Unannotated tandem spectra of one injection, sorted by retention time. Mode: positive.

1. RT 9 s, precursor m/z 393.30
145.79 (6), 175.92 (7), 190.18 (13), 207.16 (9), 245.20 (9), 252.96 (8), 264.37 (14), 291.61 (7), 294.19 (25), 297.13 (6), 302.22 (14), 304.45 (59), 305.09 (9), 305.64 (4), 319.96 (5), 323.45 (11), 323.97 (13), 334.07 (10), 335.74 (15), 337.12 (6), 341.54 (5), 342.65 (22), 347.99 (21), 348.98 (17), 350.07 (12), 350.64 (16), 352.82 (100), 353.72 (55), 358.04 (4), 361.96 (9), 369.78 (16), 370.33 (15), 375.51 (8), 376.30 (80), 376.89 (14), 385.16 (52)

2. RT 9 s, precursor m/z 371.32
110.81 (11), 128.96 (93), 146.91 (63), 178.14 (6), 240.98 (34), 258.94 (100), 265.14 (5), 283.20 (7), 284.00 (5), 291.11 (9), 312.69 (9), 320.86 (5), 325.52 (9), 327.57 (5), 329.76 (49), 330.89 (23), 335.81 (13), 343.53 (7), 347.73 (4), 348.67 (5), 350.44 (5), 351.07 (15), 352.29 (6), 352.92 (33), 353.88 (6), 355.12 (6), 361.89 (10), 371.01 (8)

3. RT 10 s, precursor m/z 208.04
144.79 (6), 149.11 (7), 165.27 (6), 166.16 (8), 167.00 (100), 171.74 (6), 180.03 (15), 181.07 (5), 184.81 (16), 187.13 (6), 190.05 (23), 208.03 (13)

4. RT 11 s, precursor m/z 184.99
139.90 (8), 140.84 (73), 143.87 (100), 157.02 (5), 166.94 (16)

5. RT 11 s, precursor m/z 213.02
153.17 (12), 166.88 (100), 171.16 (13), 171.96 (30), 177.07 (14), 185.05 (14), 188.50 (4), 192.57 (4), 195.02 (55), 212.68 (8), 213.26 (8)

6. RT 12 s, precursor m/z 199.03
66.92 (7), 68.91 (16), 70.89 (5), 71.84 (6), 78.93 (8), 80.87 (20), 82.15 (5), 82.96 (37), 85.87 (5), 93.05 (13), 94.90 (21), 96.87 (30), 99.93 (12), 106.98 (23), 108.99 (5), 111.10 (16), 114.01 (7), 121.00 (21), 124.98 (7), 135.07 (7), 138.15 (5), 138.98 (5), 153.02 (4), 156.90 (6), 157.92 (100), 163.16 (9), 181.04 (18), 199.13 (55)

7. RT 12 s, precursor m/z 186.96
87.87 (6), 96.80 (16), 114.82 (35), 124.83 (33), 142.96 (43), 145.85 (100), 163.88 (7), 168.90 (14), 170.03 (5)

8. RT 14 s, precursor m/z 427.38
128.89 (33), 251.22 (17), 268.50 (12), 269.17 (100), 287.14 (67), 335.38 (6), 385.86 (5), 390.96 (5), 409.46 (4)

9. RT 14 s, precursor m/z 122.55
81.13 (6), 82.14 (4), 87.86 (6), 94.82 (5), 101.34 (100), 101.91 (28), 103.79 (12), 104.94 (22), 110.48 (10)

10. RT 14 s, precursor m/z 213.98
88.08 (7), 140.86 (5), 158.02 (27), 167.98 (10), 172.86 (100), 195.04 (6), 196.21 (20), 214.11 (8)

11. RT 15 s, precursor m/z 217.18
73.02 (15), 82.99 (6), 90.89 (10), 111.04 (22), 117.08 (6), 123.13 (4), 127.16 (41), 129.03 (16), 130.90 (14), 137.92 (5), 145.12 (17), 150.86 (4), 152.98 (6), 154.94 (34), 155.71 (5), 161.15 (11), 170.96 (73), 172.09 (14), 173.11 (28), 174.91 (35), 175.78 (39), 176.56 (19), 185.00 (33), 189.04 (20), 190.13 (11), 196.03 (5), 196.53 (18), 199.10 (100), 199.98 (24), 205.99 (15), 208.20 (6), 215.08 (5), 216.91 (36)

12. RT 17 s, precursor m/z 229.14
128.92 (32), 140.99 (4), 146.93 (47), 150.98 (7), 181.30 (5), 186.93 (8), 187.96 (23), 193.12 (13), 200.99 (5), 211.01 (100), 212.02 (4)

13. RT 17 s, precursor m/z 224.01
165.02 (13), 176.98 (16), 178.05 (11), 182.89 (100), 200.72 (5), 204.99 (4), 206.15 (6)

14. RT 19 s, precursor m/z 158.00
101.97 (13), 106.85 (27), 116.88 (100), 140.06 (6), 157.99 (38)

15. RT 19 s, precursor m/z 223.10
176.95 (100), 182.02 (5), 205.07 (13), 207.04 (13)

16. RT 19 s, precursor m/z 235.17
122.94 (6), 179.02 (100), 189.08 (9), 193.00 (14), 193.84 (34), 207.04 (8), 217.12 (18), 235.20 (9)

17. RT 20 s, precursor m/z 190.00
71.07 (5), 115.92 (4), 128.93 (7), 130.11 (12), 144.04 (12), 144.89 (17), 147.14 (5), 147.82 (8), 148.92 (100), 163.20 (6), 166.75 (5), 169.08 (17), 171.10 (16), 172.07 (22), 173.05 (25)

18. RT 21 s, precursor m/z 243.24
98.88 (5), 163.06 (6), 173.04 (4), 196.89 (20), 198.24 (100), 202.05 (18), 215.23 (8), 216.07 (4), 225.07 (76), 226.11 (7), 243.01 (4)

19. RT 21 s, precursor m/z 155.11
72.94 (6), 92.94 (9), 108.98 (58), 110.87 (4), 113.09 (6), 113.84 (100), 127.04 (6), 134.08 (10), 136.90 (62), 143.75 (10), 155.08 (15)

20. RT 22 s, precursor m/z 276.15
108.19 (10), 216.14 (6), 217.35 (5), 230.23 (8), 234.17 (7), 234.84 (100), 240.27 (11), 257.70 (15), 258.22 (15), 259.03 (6), 267.24 (7), 276.41 (9)

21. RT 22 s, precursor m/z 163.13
73.00 (13), 88.99 (19), 90.90 (29), 101.06 (10), 106.92 (44), 117.16 (6), 119.99 (4), 120.88 (100), 121.84 (49), 133.11 (7), 134.92 (10), 138.72 (5), 140.00 (11), 142.44 (7), 145.01 (24), 163.00 (19)

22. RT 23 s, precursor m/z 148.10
69.70 (5), 71.91 (10), 73.97 (22), 90.99 (8), 91.97 (11), 101.98 (12), 105.33 (9), 106.37 (8), 107.12 (9), 118.87 (5), 119.88 (10), 121.04 (9), 127.05 (48), 129.87 (100), 130.92 (19), 136.05 (7), 137.94 (42), 148.05 (95)

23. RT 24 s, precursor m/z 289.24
84.10 (6), 145.03 (16), 147.00 (9), 148.09 (6), 188.84 (6), 193.18 (11), 194.82 (15), 211.14 (5), 216.28 (7), 228.35 (5), 239.15 (4), 242.64 (6), 243.20 (16), 246.84 (7), 247.83 (100), 252.99 (5), 261.23 (4), 265.74 (33), 271.05 (44)

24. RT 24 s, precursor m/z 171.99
71.86 (15), 88.93 (100), 89.89 (14), 116.00 (5), 125.85 (52), 129.88 (6), 130.84 (9), 154.03 (6), 154.97 (13), 172.05 (16)

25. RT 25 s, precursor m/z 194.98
88.89 (6), 134.98 (18), 153.90 (100), 165.99 (7), 166.98 (8), 177.00 (17), 195.00 (5)

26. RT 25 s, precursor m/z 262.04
112.72 (11), 133.12 (8), 148.96 (6), 179.18 (7), 191.23 (13), 202.17 (12), 202.89 (5), 205.25 (9), 205.89 (4), 206.42 (13), 216.14 (22), 219.06 (64), 220.04 (74), 220.98 (100), 224.98 (14), 240.89 (9), 243.02 (28), 244.13 (27), 244.92 (22), 250.39 (14), 262.16 (9)

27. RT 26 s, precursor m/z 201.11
110.95 (20), 114.01 (9), 128.95 (73), 141.07 (6), 146.87 (5), 154.85 (7), 156.15 (5), 159.00 (10), 159.86 (31), 169.11 (8), 183.00 (100)

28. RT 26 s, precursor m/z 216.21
129.24 (4), 166.12 (7), 169.74 (8), 171.09 (15), 174.83 (100), 184.11 (4), 187.75 (9), 189.07 (5), 195.73 (7), 198.17 (30), 199.16 (22), 216.10 (15)

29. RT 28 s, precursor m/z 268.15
94.95 (5), 136.27 (20), 155.83 (12), 166.12 (5), 180.87 (9), 186.14 (4), 193.96 (9), 196.20 (8), 198.09 (8), 204.13 (8), 211.13 (15), 211.97 (32), 222.12 (25), 223.05 (73), 224.08 (5), 225.83 (15), 226.44 (26), 227.01 (100), 229.86 (7), 233.26 (12), 240.07 (8), 243.91 (6), 250.02 (22), 251.03 (5), 259.80 (14), 268.00 (17)

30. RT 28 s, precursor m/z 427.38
128.93 (18), 129.87 (4), 140.15 (8), 141.96 (4), 233.04 (5), 251.02 (9), 268.99 (100), 269.97 (61), 286.73 (29), 287.96 (12), 295.00 (9), 310.04 (4), 347.91 (5), 356.67 (8), 381.90 (6), 382.61 (12), 386.88 (17), 387.78 (9), 391.65 (5), 392.65 (7), 399.50 (7), 411.22 (10)

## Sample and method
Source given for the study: sea water
MS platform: TSQ Vantage (Thermo Scientific)
Setting: coastal bay, surface water
Material: surface seawater
Method: reverse phase LC, TSQ Vantage SRM, ESI
Dataset: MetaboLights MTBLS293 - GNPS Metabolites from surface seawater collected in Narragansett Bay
